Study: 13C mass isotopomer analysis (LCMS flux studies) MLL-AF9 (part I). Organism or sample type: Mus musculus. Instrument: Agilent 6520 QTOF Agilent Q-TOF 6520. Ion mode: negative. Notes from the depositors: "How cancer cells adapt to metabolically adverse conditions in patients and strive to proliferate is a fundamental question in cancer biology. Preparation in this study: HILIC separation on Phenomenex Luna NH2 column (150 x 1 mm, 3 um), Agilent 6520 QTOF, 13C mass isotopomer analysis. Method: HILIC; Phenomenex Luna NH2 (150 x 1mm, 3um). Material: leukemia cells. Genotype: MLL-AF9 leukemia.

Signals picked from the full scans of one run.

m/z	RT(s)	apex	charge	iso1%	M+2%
369.240	140	3.7e3	-	-	-
581.075	140	3.6e3	-	-	-
539.140	140	3.0e3	-	-	-
211.080	140	3.0e3	-	-	-
372.162	140	2.5e3	-	-	-
419.085	140	2.5e3	-	-	-
773.157	140	2.1e3	-	-	-
595.126	140	2.1e3	-	-	-
93.034	140	1.6e3	-	-	-
775.155	140	1.4e3	-	-	-
478.298	141	5.6e3	-	-	-
536.320	141	5.6e3	1	48	-
588.262	141	5.1e3	-	-	-
283.119	141	4.9e3	-	-	-
1051.654	141	4.6e3	1	64	-
281.247	141	3.7e3	-	-	-
844.949	141	2.9e3	-	-	-
944.945	141	2.9e3	-	-	-
483.313	141	2.8e3	-	-	-
628.370	141	2.8e3	-	-	-
565.356	141	2.7e3	-	-	-
794.951	141	2.6e3	-	-	-
894.948	141	2.6e3	-	-	-
227.202	141	2.4e3	-	-	-
477.360	141	2.3e3	-	-	-
994.942	141	2.2e3	-	-	-
694.956	141	2.1e3	-	-	-
605.318	141	1.6e3	-	-	-
590.259	142	4.5e3	1	35	-
1011.655	142	4.4e3	1	52	58
1039.681	142	4.1e3	1	55	-
616.288	142	3.5e3	1	46	82
241.082	142	3.4e3	-	-	-
1081.694	142	2.8e3	-	-	-
1037.674	142	2.6e3	1	64	-
135.045	142	2.4e3	-	-	-
744.956	142	2.4e3	-	-	-
608.388	142	2.3e3	-	-	-
1079.686	142	2.2e3	-	-	-
125.035	142	2.1e3	-	-	-
242.083	142	2.0e3	-	-	-
644.961	142	2.0e3	-	-	-
828.540	142	1.6e3	-	-	-
488.305	142	1.6e3	-	-	-
1083.696	142	1.4e3	-	-	-
134.047	143	5.9e3	-	-	-
356.104	143	4.3e3	-	-	-
656.405	143	3.7e3	1	34	-
296.083	143	2.9e3	-	-	-
594.963	143	1.8e3	-	-	-
544.967	143	1.3e3	-	-	-
824.535	144	3.8e3	-	-	-
780.512	144	3.4e3	-	-	-
586.368	144	3.2e3	-	-	-
850.549	144	2.5e3	1	59	94
766.529	144	1.4e3	-	-	-
706.471	144	1.3e3	-	-	-
430.976	144	1.2e3	-	-	-
494.354	145	4.2e3	-	-	-
756.500	145	3.1e3	-	-	-
596.384	145	1.6e3	-	-	-
374.139	145	1.6e3	-	-	-
874.564	145	1.4e3	-	-	-
380.975	145	1.2e3	-	-	-
848.651	146	5.1e3	1	63	32
279.058	146	4.4e3	-	-	-
278.062	146	4.1e3	-	-	-
588.375	146	3.7e3	1	38	-
790.591	146	3.6e3	1	53	-
682.425	146	3.5e3	1	40	-
758.498	146	2.6e3	-	-	-
785.517	146	2.3e3	-	-	-
708.444	146	2.2e3	-	-	-
614.396	146	1.6e3	-	-	-
281.065	146	1.4e3	-	-	-
781.532	146	1.4e3	-	-	-
854.548	146	1.3e3	-	-	-
612.403	146	1.3e3	-	-	-
806.571	146	4.7e3	1	54	-
776.557	146	2.4e3	1	58	71
280.066	146	2.1e3	-	-	-
703.540	146	1.9e3	-	-	-
825.558	146	1.7e3	-	-	-
330.977	146	1.4e3	-	-	-
280.982	146	1.4e3	-	-	-
121.028	146	1.4e3	-	-	-
590.362	148	5.0e3	1	32	36
263.044	148	4.8e3	-	-	-
390.169	148	4.6e3	1	25	-
305.081	148	2.8e3	-	-	-
862.648	148	2.5e3	1	58	65
673.480	148	2.4e3	-	-	-
796.539	148	2.4e3	-	-	-
497.257	148	1.9e3	-	-	-
539.251	148	1.8e3	-	-	-
153.992	148	1.4e3	-	-	-
699.493	148	1.3e3	-	-	-
227.067	148	1.3e3	-	-	-
784.514	148	5.4e3	-	-	-
729.558	148	3.4e3	-	-	-
832.568	148	2.7e3	-	-	-
780.540	148	2.3e3	-	-	-
816.589	148	1.8e3	-	-	-
833.583	148	1.4e3	-	-	-
619.425	148	1.2e3	-	-	-
489.278	150	3.8e3	1	39	-
768.540	150	3.0e3	-	-	-
647.464	150	3.0e3	-	-	-
821.620	150	3.0e3	-	-	-
265.043	150	2.3e3	-	-	-
835.609	150	2.1e3	-	-	-
675.498	150	1.9e3	1	54	-
730.551	150	1.7e3	-	-	-
249.974	150	1.5e3	-	-	-
710.446	150	1.2e3	-	-	-
582.261	150	2.9e3	-	-	-
778.564	150	1.7e3	-	-	-
264.047	150	1.7e3	-	-	-
473.281	152	5.0e3	1	36	-
130.992	152	1.5e3	-	-	-
674.493	152	1.5e3	-	-	-
633.491	152	1.3e3	-	-	-
653.301	152	4.7e3	1	34	-
794.531	152	3.2e3	1	52	-
411.108	152	1.5e3	-	-	-
377.268	152	1.3e3	-	-	-
858.582	152	1.3e3	-	-	-
351.220	153	5.9e3	1	17	-
258.920	153	3.0e3	-	-	-
172.957	153	2.1e3	-	-	-
349.241	153	2.1e3	-	-	-
881.505	153	1.9e3	-	-	-
754.536	153	1.3e3	-	-	-
232.923	153	1.3e3	-	-	-
883.523	153	1.2e3	-	-	-
796.515	154	4.5e3	-	-	-
439.273	154	2.7e3	-	-	-
572.381	154	1.7e3	-	-	-
850.613	154	1.3e3	-	-	-
798.516	155	2.3e3	-	-	-
368.975	155	2.1e3	-	-	-
469.283	155	2.1e3	-	-	-
485.281	155	1.4e3	-	-	-
648.465	155	1.4e3	1	57	-
528.273	156	3.5e3	-	-	-
425.257	156	3.5e3	-	-	-
686.445	156	1.8e3	1	49	-
825.575	156	1.6e3	-	-	-
708.478	156	1.5e3	1	51	-
513.304	156	1.3e3	-	-	-
446.354	157	2.4e3	-	-	-
411.240	157	1.8e3	-	-	-
504.271	157	1.5e3	-	-	-
858.564	157	1.3e3	-	-	-
397.227	158	4.0e3	-	-	-
684.436	158	3.5e3	1	45	-
247.041	158	3.4e3	-	-	-
786.519	158	2.6e3	-	-	-
814.542	158	1.4e3	-	-	-
230.985	158	1.4e3	-	-	-
816.575	158	1.4e3	-	-	-
249.973	158	1.3e3	-	-	-
250.143	159	3.4e3	-	-	-
711.457	159	3.1e3	-	-	-
772.497	159	2.4e3	1	64	-
837.544	159	2.2e3	-	-	-
310.176	159	2.1e3	-	-	-
443.235	159	1.6e3	-	-	-
326.034	159	1.4e3	-	-	-
815.503	159	1.3e3	-	-	-
836.558	160	3.1e3	-	-	-
441.247	160	2.7e3	-	-	-
860.588	160	1.3e3	-	-	-
712.457	161	3.5e3	1	41	31
618.237	161	2.5e3	1	47	-
734.495	161	2.5e3	1	61	-
420.092	161	1.5e3	-	-	-
986.817	161	1.2e3	1	78	64
823.339	162	1.4e3	-	-	-
583.267	163	3.6e3	-	-	-
585.270	163	1.6e3	-	-	-
766.508	163	1.6e3	-	-	-
765.477	164	2.8e3	-	-	-
787.517	164	2.5e3	-	-	-
584.270	164	2.3e3	-	-	-
845.616	165	2.1e3	-	-	-
972.807	165	2.0e3	1	69	-
180.989	165	1.3e3	-	-	-
843.517	166	5.6e3	-	-	-
524.276	166	4.7e3	1	32	-
760.511	166	3.4e3	-	-	-
572.261	166	2.6e3	-	-	-
809.324	166	2.1e3	1	59	37
526.292	166	1.8e3	-	-	-
499.149	166	1.8e3	-	-	-
877.613	166	1.6e3	-	-	-
651.376	166	1.6e3	-	-	-
239.070	166	1.5e3	-	-	-
119.046	167	5.7e3	-	-	-
737.475	167	3.4e3	-	-	-
571.259	167	3.0e3	-	-	-
808.534	167	2.6e3	-	-	-
170.002	167	1.9e3	-	-	-
573.267	167	1.9e3	-	-	-
637.358	167	1.7e3	-	-	-
776.541	167	1.7e3	-	-	-
739.474	167	1.6e3	-	-	-
472.344	167	1.4e3	-	-	-
814.527	167	1.2e3	-	-	-
406.260	168	3.2e3	1	35	-
659.342	168	1.8e3	1	52	-
645.323	168	1.7e3	-	-	-
623.342	168	1.5e3	-	-	-
387.095	168	1.4e3	-	-	-
251.131	168	1.4e3	-	-	-
197.027	169	4.3e3	-	-	-
488.315	169	3.6e3	1	32	-
789.524	169	2.5e3	-	-	-
485.132	169	2.1e3	-	-	-
761.511	169	2.1e3	-	-	-
875.603	169	1.4e3	-	-	-
559.250	170	3.2e3	-	-	-
767.493	170	2.4e3	-	-	-
774.492	170	2.3e3	-	-	-
520.256	170	2.1e3	1	35	-
805.507	170	2.0e3	-	-	-
279.230	170	1.6e3	-	-	-
321.175	170	1.6e3	-	-	-
748.467	171	3.9e3	1	50	-
762.491	171	3.6e3	-	-	-
390.270	171	3.3e3	-	-	-
958.789	171	2.8e3	1	75	-
795.309	171	2.6e3	1	62	-
504.306	171	1.7e3	-	-	-
435.321	171	1.5e3	-	-	-
291.197	171	1.4e3	-	-	-
807.540	171	1.3e3	-	-	-
357.110	171	1.3e3	-	-	-
536.250	172	2.5e3	1	40	-
368.247	172	1.4e3	-	-	-
814.515	172	1.3e3	-	-	-
946.790	172	1.2e3	-	-	-
494.244	173	4.3e3	1	32	-
355.111	173	3.6e3	-	-	-
237.115	173	2.8e3	-	-	-
764.474	173	2.4e3	-	-	-
772.514	173	2.1e3	-	-	-
545.239	173	2.1e3	-	-	-
474.364	173	1.7e3	-	-	-
466.155	173	1.6e3	-	-	-
873.582	173	1.4e3	1	70	-
943.613	173	1.3e3	-	-	-
869.531	174	4.2e3	1	59	24
196.036	174	4.0e3	-	-	-
778.480	174	2.9e3	-	-	-
544.231	174	2.6e3	-	-	-
303.069	174	1.8e3	-	-	-
889.568	174	1.7e3	-	-	-
944.773	174	1.7e3	1	73	-
915.585	174	1.7e3	-	-	-
781.294	174	1.5e3	1	62	-
471.114	174	1.4e3	-	-	-
901.609	174	1.2e3	-	-	-
917.598	175	4.3e3	1	48	27
604.460	175	3.3e3	1	54	-
506.325	175	2.3e3	-	-	-
246.071	175	2.2e3	-	-	-
779.497	175	1.6e3	-	-	-
283.048	176	5.9e3	-	-	-
244.065	176	4.8e3	-	-	-
961.626	176	3.1e3	1	57	-
223.100	176	3.0e3	-	-	-
933.594	176	2.7e3	1	58	-
554.236	176	2.4e3	-	-	-
490.335	176	2.2e3	-	-	-
945.628	176	1.9e3	1	58	-
512.231	176	1.9e3	-	-	-
365.248	176	1.7e3	-	-	-
277.182	176	1.7e3	-	-	-
270.061	176	1.6e3	-	-	-
574.450	176	1.6e3	-	-	-
140.012	176	1.5e3	-	-	-
456.292	176	1.4e3	-	-	-
959.616	176	1.3e3	-	-	-
510.232	177	3.8e3	-	-	-
522.275	177	3.0e3	-	-	-
304.064	177	2.8e3	-	-	-
369.244	177	1.9e3	-	-	-
362.236	177	1.4e3	-	-	-
564.341	177	1.3e3	-	-	-
534.348	177	1.3e3	-	-	-
845.623	178	2.7e3	-	-	-
284.046	178	2.1e3	-	-	-
740.483	178	1.3e3	1	68	-
618.478	179	3.5e3	-	-	-
269.054	179	2.5e3	-	-	-
271.091	179	2.4e3	-	-	-
704.499	179	1.9e3	-	-	-
619.468	179	1.8e3	-	-	-
285.048	179	1.7e3	-	-	-
739.483	179	1.6e3	-	-	-
442.310	179	1.3e3	-	-	-
618.235	180	4.2e3	-	-	-
618.473	180	3.5e3	-	-	-
582.260	180	1.8e3	-	-	-
620.237	180	1.6e3	-	-	-
758.508	180	1.5e3	-	-	-
765.507	180	1.4e3	-	-	-
424.246	181	2.6e3	1	36	-
731.510	181	2.5e3	-	-	-
508.335	181	1.9e3	-	-	-
441.305	181	1.7e3	-	-	-
378.233	181	1.6e3	-	-	-
619.248	181	1.5e3	-	-	-
270.058	181	1.5e3	-	-	-
233.078	181	1.3e3	-	-	-
274.052	181	1.3e3	-	-	-
844.628	182	3.9e3	-	-	-
564.351	182	1.7e3	-	-	-
826.554	182	1.3e3	-	-	-
688.611	182	1.3e3	-	-	-
345.093	182	1.3e3	-	-	-
565.355	182	1.3e3	-	-	-
842.624	183	4.5e3	-	-	-
845.535	183	3.9e3	-	-	-
730.519	183	3.7e3	-	-	-
295.137	183	3.5e3	-	-	-
245.064	183	2.7e3	-	-	-
249.151	183	2.6e3	-	-	-
368.255	183	2.4e3	-	-	-
563.371	183	1.6e3	-	-	-
535.340	184	4.7e3	1	39	48
812.534	184	3.1e3	1	55	-
363.212	184	2.7e3	-	-	-
818.498	184	2.6e3	-	-	-
734.530	184	1.8e3	-	-	-
806.553	184	1.5e3	-	-	-
407.261	184	1.3e3	-	-	-
499.361	185	3.0e3	1	41	-
406.251	185	2.6e3	-	-	-
763.509	185	2.3e3	-	-	-
384.258	185	1.9e3	-	-	-
369.298	185	1.8e3	-	-	-
862.639	185	1.5e3	-	-	-
835.598	185	1.4e3	-	-	-
788.526	185	1.4e3	-	-	-
850.628	185	1.4e3	-	-	-
370.278	186	4.1e3	-	-	-
331.262	186	3.1e3	-	-	-
836.567	186	2.7e3	-	-	-
521.325	186	2.2e3	-	-	-
661.548	186	2.2e3	1	47	-
764.504	186	2.0e3	-	-	-
335.293	186	1.7e3	-	-	-
588.465	186	1.7e3	-	-	-
832.574	186	1.4e3	1	72	-
195.069	187	4.8e3	-	-	-
247.046	187	4.5e3	-	-	-
358.241	187	3.7e3	-	-	-
737.493	187	3.1e3	-	-	-
733.545	187	2.3e3	-	-	-
507.316	187	1.7e3	-	-	-
208.934	187	1.3e3	-	-	-
364.210	187	1.3e3	-	-	-
492.343	188	4.4e3	-	-	-
710.490	188	3.8e3	-	-	-
271.097	188	2.7e3	-	-	-
245.059	188	1.8e3	-	-	-
757.520	188	1.7e3	-	-	-
767.502	188	1.6e3	-	-	-
518.357	188	1.5e3	-	-	-
709.504	189	5.9e3	-	-	-
711.495	189	3.2e3	-	-	-
339.205	189	2.7e3	-	-	-
381.343	189	2.3e3	-	-	-
507.310	189	1.6e3	-	-	-
744.522	189	1.4e3	-	-	-
837.562	189	1.4e3	-	-	-
485.344	189	1.3e3	-	-	-
325.286	190	3.8e3	1	27	-
443.321	190	2.5e3	1	42	-
367.354	190	2.3e3	-	-	-
806.560	190	1.6e3	-	-	-
355.317	190	1.6e3	-	-	-
837.577	190	1.5e3	-	-	-
675.495	190	1.3e3	-	-	-
305.246	191	5.7e3	1	24	-
399.308	191	4.7e3	1	41	-
407.350	191	3.0e3	-	-	-
808.536	191	2.8e3	-	-	-
493.322	191	2.5e3	-	-	-
281.127	191	2.4e3	-	-	-
295.264	191	1.9e3	-	-	-
471.334	191	1.5e3	-	-	-
337.309	192	2.9e3	-	-	-
512.333	192	1.9e3	-	-	-
301.216	192	1.5e3	-	-	-
508.324	192	1.4e3	-	-	-
409.271	192	1.3e3	-	-	-
297.276	193	5.4e3	-	-	-
